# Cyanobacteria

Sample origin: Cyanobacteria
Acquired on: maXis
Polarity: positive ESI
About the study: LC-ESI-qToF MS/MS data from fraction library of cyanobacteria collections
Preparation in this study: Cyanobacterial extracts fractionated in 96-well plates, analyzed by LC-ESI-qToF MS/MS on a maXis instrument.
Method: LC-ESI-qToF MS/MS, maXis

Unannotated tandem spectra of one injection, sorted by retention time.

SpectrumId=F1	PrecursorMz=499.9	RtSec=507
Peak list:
peak 48.6 4
peak 65.3 4
peak 67.7 5
peak 159.0 31
peak 184.9 4
peak 226.9 4
peak 227.0 100
peak 228.0 12
peak 228.1 4
peak 228.2 4
peak 252.9 4
peak 294.9 9
peak 318.9 4
peak 320.9 12
peak 321.9 6
peak 362.9 10
peak 363.9 6
peak 415.0 4
peak 432.9 7
peak 457.3 11
peak 458.3 4
peak 496.6 17
peak 496.6 7
peak 496.7 4
peak 497.6 7
peak 498.1 4
peak 498.3 5
peak 499.5 6

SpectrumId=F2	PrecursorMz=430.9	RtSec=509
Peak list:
peak 72.9 3
peak 137.1 4
peak 159.0 17
peak 164.5 5
peak 184.9 6
peak 226.1 3
peak 227.0 100
peak 228.0 8
peak 229.0 3
peak 294.9 4
peak 300.1 3
peak 320.9 3
peak 362.7 3
peak 362.9 13
peak 386.9 4
peak 388.8 3
peak 406.9 3
peak 428.3 4
peak 428.7 4
peak 429.2 4
peak 429.3 3
peak 430.8 5
peak 431.2 3
peak 431.2 4
peak 431.3 5

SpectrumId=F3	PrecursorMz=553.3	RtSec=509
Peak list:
peak 133.0 3
peak 133.1 3
peak 159.0 5
peak 183.1 3
peak 201.0 3
peak 217.1 4
peak 231.1 3
peak 236.1 3
peak 284.8 3
peak 284.9 3
peak 310.1 4
peak 326.1 3
peak 328.2 3
peak 385.1 3
peak 386.2 3
peak 441.2 10
peak 442.2 4
peak 459.4 4
peak 461.4 4
peak 474.5 3
peak 497.3 100
peak 498.3 31
peak 499.3 7
peak 508.6 3
peak 515.3 4
peak 517.1 4
peak 550.6 10
peak 553.4 5

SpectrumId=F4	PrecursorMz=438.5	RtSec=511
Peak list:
peak 117.3 3
peak 124.0 3
peak 214.3 2
peak 227.0 2
peak 242.3 3
peak 243.3 3
peak 284.3 3
peak 301.2 2
peak 371.2 3
peak 372.2 2
peak 395.8 3
peak 420.4 3
peak 436.2 2
peak 438.3 2
peak 438.5 100
peak 438.7 2

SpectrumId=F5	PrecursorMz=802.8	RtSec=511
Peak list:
peak 91.1 8
peak 159.0 13
peak 226.5 10
peak 227.0 100
peak 250.2 8
peak 256.9 7
peak 264.1 7
peak 273.1 8
peak 279.2 7
peak 293.0 8
peak 298.0 10
peak 352.9 9
peak 362.9 31
peak 363.9 8
peak 381.3 8
peak 430.9 29
peak 431.0 9
peak 431.9 15
peak 432.9 7
peak 441.3 6
peak 498.9 18
peak 566.9 12
peak 596.9 8
peak 634.9 14
peak 737.5 8
peak 765.2 6
peak 799.7 7
peak 800.8 6

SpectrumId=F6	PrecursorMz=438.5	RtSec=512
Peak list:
peak 89.8 1
peak 179.4 2
peak 205.2 2
peak 214.3 2
peak 226.9 2
peak 236.9 2
peak 249.3 2
peak 252.9 1
peak 286.2 2
peak 314.7 2
peak 320.9 2
peak 326.9 1
peak 371.2 3
peak 415.1 2
peak 435.2 1
peak 435.3 2
peak 435.4 1
peak 436.2 2
peak 436.4 2
peak 438.4 3
peak 438.5 100
peak 438.6 1
peak 438.7 2

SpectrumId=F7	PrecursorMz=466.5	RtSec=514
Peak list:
peak 159.0 6
peak 226.9 9
peak 242.3 15
peak 284.8 6
peak 317.7 6
peak 327.9 8
peak 352.8 8
peak 362.9 5
peak 403.7 7
peak 404.4 7
peak 464.5 7
peak 466.2 6
peak 466.3 8
peak 466.5 100

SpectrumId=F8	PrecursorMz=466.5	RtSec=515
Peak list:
peak 122.1 8
peak 159.0 16
peak 227.0 15
peak 301.2 7
peak 357.1 7
peak 430.9 11
peak 451.4 9
peak 464.5 6
peak 466.4 10
peak 466.5 100
peak 466.7 7

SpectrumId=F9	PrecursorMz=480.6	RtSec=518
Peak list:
peak 46.2 6
peak 209.0 5
peak 227.6 5
peak 230.9 5
peak 234.0 5
peak 252.9 5
peak 256.3 4
peak 256.3 3
peak 257.3 4
peak 263.1 4
peak 270.3 5
peak 441.3 9
peak 441.8 4
peak 447.1 4
peak 448.2 6
peak 480.5 100

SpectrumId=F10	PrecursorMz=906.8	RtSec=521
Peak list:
peak 159.0 37
peak 160.0 8
peak 222.1 8
peak 226.7 9
peak 227.0 100
peak 294.9 11
peak 298.9 8
peak 362.9 61
peak 366.9 9
peak 430.9 25
peak 431.0 8
peak 482.8 8
peak 494.6 9
peak 498.9 9
peak 500.9 10
peak 537.2 10
peak 566.9 16
peak 607.2 10
peak 634.9 41
peak 702.9 33
peak 737.5 10
peak 770.9 26
peak 772.0 9
peak 773.9 8
peak 837.6 8
peak 838.8 15
peak 842.7 11
peak 860.7 8

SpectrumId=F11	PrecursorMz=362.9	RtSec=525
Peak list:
peak 91.0 6
peak 123.9 5
peak 159.0 83
peak 165.8 8
peak 169.6 5
peak 175.3 4
peak 227.0 100
peak 228.0 5
peak 278.0 5
peak 304.2 4
peak 360.2 5
peak 360.3 4
peak 360.4 5
peak 361.2 8
peak 361.2 4
peak 361.3 6
peak 363.2 4
peak 363.2 4

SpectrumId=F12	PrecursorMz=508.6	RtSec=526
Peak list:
peak 94.6 4
peak 108.0 4
peak 184.9 4
peak 256.3 5
peak 270.3 4
peak 285.3 6
peak 310.0 4
peak 355.0 4
peak 363.8 4
peak 371.2 3
peak 412.9 4
peak 423.7 4
peak 441.3 3
peak 451.8 4
peak 454.5 4
peak 457.3 4
peak 472.3 5
peak 479.2 4
peak 483.4 5
peak 494.4 4
peak 497.5 4
peak 505.4 5
peak 506.6 9
peak 507.0 4
peak 508.4 4
peak 508.6 100
